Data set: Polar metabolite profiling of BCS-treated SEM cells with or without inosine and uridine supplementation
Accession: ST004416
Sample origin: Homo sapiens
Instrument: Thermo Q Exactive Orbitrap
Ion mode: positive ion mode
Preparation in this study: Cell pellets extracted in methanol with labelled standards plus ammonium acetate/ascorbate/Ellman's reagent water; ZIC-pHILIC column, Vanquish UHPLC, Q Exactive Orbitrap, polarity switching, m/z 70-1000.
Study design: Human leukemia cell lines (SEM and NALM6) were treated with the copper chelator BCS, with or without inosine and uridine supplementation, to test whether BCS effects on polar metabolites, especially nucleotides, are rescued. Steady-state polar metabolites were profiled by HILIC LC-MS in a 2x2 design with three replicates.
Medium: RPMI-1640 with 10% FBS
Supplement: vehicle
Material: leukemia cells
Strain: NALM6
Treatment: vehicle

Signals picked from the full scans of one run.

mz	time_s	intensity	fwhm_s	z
129.066	460	5.4e6	17	1
100.112	460	1.7e6	23	-
319.063	460	1.5e6	15	-
355.068	460	1.4e6	23	1
314.107	460	1.1e6	14	-
386.128	460	1.0e6	14	-
347.058	460	9.8e5	22	-
91.058	461	1.7e6	16	-
348.070	463	6.0e6	16	1
130.050	463	3.3e6	13	-
132.087	463	8.8e5	10	-
90.055	465	4.4e7	9	-
170.058	465	2.0e7	18	1
104.107	465	6.7e6	12	-
281.097	465	2.5e6	15	1
147.076	466	4.7e6	6	-
94.062	466	2.5e6	17	-
118.086	467	7.6e6	31	-
90.055	468	4.4e7	12	-
110.027	471	4.7e6	6	-
100.112	473	1.6e6	6	-
123.055	474	1.4e6	10	1
146.092	474	1.1e6	18	-
664.116	475	1.2e7	17	1
332.561	475	2.7e6	13	2
461.358	475	8.8e5	15	1
437.092	476	1.2e6	20	1
136.062	476	1.1e6	36	-
123.055	477	1.5e6	11	-
148.060	479	5.4e6	16	-
147.070	479	1.0e6	20	-
101.071	481	2.8e6	17	1
130.050	482	1.8e8	18	1
147.076	482	1.5e8	17	1
131.053	482	1.0e7	18	1
84.044	482	9.0e6	16	-
171.076	482	5.2e6	18	-
148.073	482	1.2e6	16	-
110.027	483	2.1e7	13	1
361.182	483	2.0e6	23	-
148.060	484	9.4e6	5	-
501.066	484	1.7e6	14	1
92.016	484	1.5e6	14	-
626.079	484	1.1e6	13	1
108.011	484	1.1e6	15	-
130.054	484	9.8e5	16	-
126.022	485	1.2e8	16	1
251.036	485	7.7e6	13	1
376.051	485	1.2e6	13	-
133.061	486	1.8e7	6	-
167.048	486	2.7e6	15	1
144.982	486	2.0e6	28	-
90.055	488	2.1e7	9	-
773.075	488	1.4e6	21	1
537.041	488	9.4e5	18	-
194.066	489	3.2e6	21	-
87.055	489	1.9e6	7	-
148.004	489	1.7e6	26	-
394.078	489	9.1e5	20	-
128.018	490	5.0e6	16	-
334.089	490	2.0e6	24	1
368.082	490	1.4e6	21	1
210.061	491	1.2e6	24	-
177.039	492	2.6e7	21	1
192.050	492	4.9e6	23	-
336.089	492	4.9e6	24	1
199.021	492	3.8e6	18	-
95.013	492	2.9e6	18	-
141.018	493	6.8e6	20	1
129.018	493	4.2e6	21	1
377.087	493	1.0e6	23	-
333.086	494	1.7e7	24	-
90.055	496	1.9e7	9	-
361.056	496	1.1e7	23	1
378.083	496	3.9e6	23	1
360.060	496	2.7e6	22	-
233.077	496	2.1e6	20	-
134.064	496	2.1e6	10	-
232.042	496	1.5e6	24	1
237.006	496	9.2e5	17	-
104.071	498	2.3e6	11	1
263.087	498	1.5e6	10	1
383.038	499	6.9e6	17	1
382.042	499	1.9e6	18	-
399.012	499	9.7e5	21	1
276.998	499	9.2e5	16	-
116.034	500	2.9e6	14	-
88.039	500	8.7e5	15	-
133.061	501	7.1e7	14	1
87.055	502	6.2e6	13	1
90.055	504	1.0e7	5	-
156.042	504	1.3e6	17	-
493.110	504	1.2e6	10	-
393.102	504	1.2e6	24	1
184.073	505	4.3e8	32	-
125.000	505	2.2e6	32	-
148.108	505	1.1e6	5	-
84.044	506	2.8e7	8	-
148.054	506	3.2e6	11	-
90.055	507	4.5e6	24	-
508.110	507	1.6e6	16	1
148.060	508	4.3e8	10	1
130.050	508	2.1e8	14	1
102.055	508	2.4e7	14	1
154.074	508	1.2e7	10	-
136.064	508	3.5e6	10	-
149.058	508	1.6e6	13	-
185.071	508	1.6e6	29	-
219.097	508	1.6e6	14	-
98.984	508	9.4e5	9	-
367.139	509	4.6e6	10	1
131.034	509	2.0e6	14	-
184.084	509	1.3e6	22	-
85.028	509	9.2e5	18	-
84.044	510	3.0e7	9	1
185.076	510	2.3e7	32	1
206.055	510	2.7e6	16	-
184.080	510	2.3e6	9	-
148.013	510	1.9e6	9	-
130.054	510	1.4e6	9	-
375.040	510	1.0e6	26	1
130.011	510	1.0e6	9	-
184.008	512	1.8e6	11	-
394.078	512	1.7e6	5	-
118.061	512	1.7e6	11	-
148.110	512	9.2e5	8	-
206.066	512	9.0e5	6	-
238.045	513	1.0e6	14	-
198.053	513	9.9e5	15	-
148.107	513	9.8e5	9	-
216.063	514	1.1e7	14	1
106.050	514	2.8e6	6	-
184.066	514	2.8e6	15	-
136.064	514	2.1e6	6	-
148.055	514	2.0e6	10	-
184.004	514	8.9e5	15	-
118.061	515	1.7e6	10	-
184.138	515	1.3e6	15	-
76.039	516	3.4e6	13	-
427.099	516	9.0e5	16	1
399.144	517	5.2e6	23	1
110.057	517	2.1e6	16	-
184.142	517	1.2e6	9	-
184.006	519	1.4e6	8	-
688.134	521	1.3e6	15	1
159.076	522	2.8e6	16	1
505.069	523	6.1e7	16	1
508.073	523	1.8e7	16	1
162.076	523	5.6e6	25	1
527.051	523	1.4e6	21	1
134.045	524	4.3e6	8	1
176.103	524	3.0e6	16	1
306.075	524	2.7e6	16	-
180.087	524	1.6e6	26	-
263.087	524	1.5e6	16	1
88.039	524	8.7e5	23	-
139.055	525	2.3e6	20	-
184.140	527	1.0e6	17	-
130.159	528	2.3e6	7	-
98.984	529	1.0e6	15	-
173.021	530	1.9e6	16	-
410.073	530	1.6e6	29	1
184.067	531	1.6e6	30	-
419.081	533	2.1e6	16	1
459.074	533	1.5e6	14	1
437.092	535	1.1e6	26	-
102.055	536	3.7e6	13	-
301.052	536	1.2e6	15	1
262.050	537	4.6e6	40	-
130.159	537	2.6e6	8	-
315.058	540	9.1e5	17	-
245.113	542	2.4e6	17	1
461.358	542	9.2e5	323	1
428.036	543	2.3e6	27	-
296.064	544	1.1e6	22	-
608.089	546	6.3e6	15	1
630.069	547	1.0e6	17	1
130.159	548	2.8e6	10	-
204.087	550	5.1e6	16	1
138.055	550	2.2e6	16	1
144.065	550	1.1e6	10	-
166.071	552	1.9e7	18	1
130.159	553	3.0e6	134	-
102.055	553	2.4e6	57	-
191.066	553	9.3e5	22	-
224.076	554	2.1e6	38	1
231.097	555	2.5e6	16	1
365.068	557	3.4e6	28	-
293.097	557	2.3e6	18	1
156.029	557	9.1e5	24	-
174.040	558	4.2e6	27	-
360.113	558	2.1e6	25	1
131.034	558	1.2e6	23	-
349.054	559	1.4e6	15	1
210.061	560	1.5e7	21	1
192.050	560	1.4e7	21	1
402.087	560	1.5e6	5	-
428.083	560	1.1e6	20	1
233.027	561	1.0e7	18	-
228.071	561	1.4e6	16	1
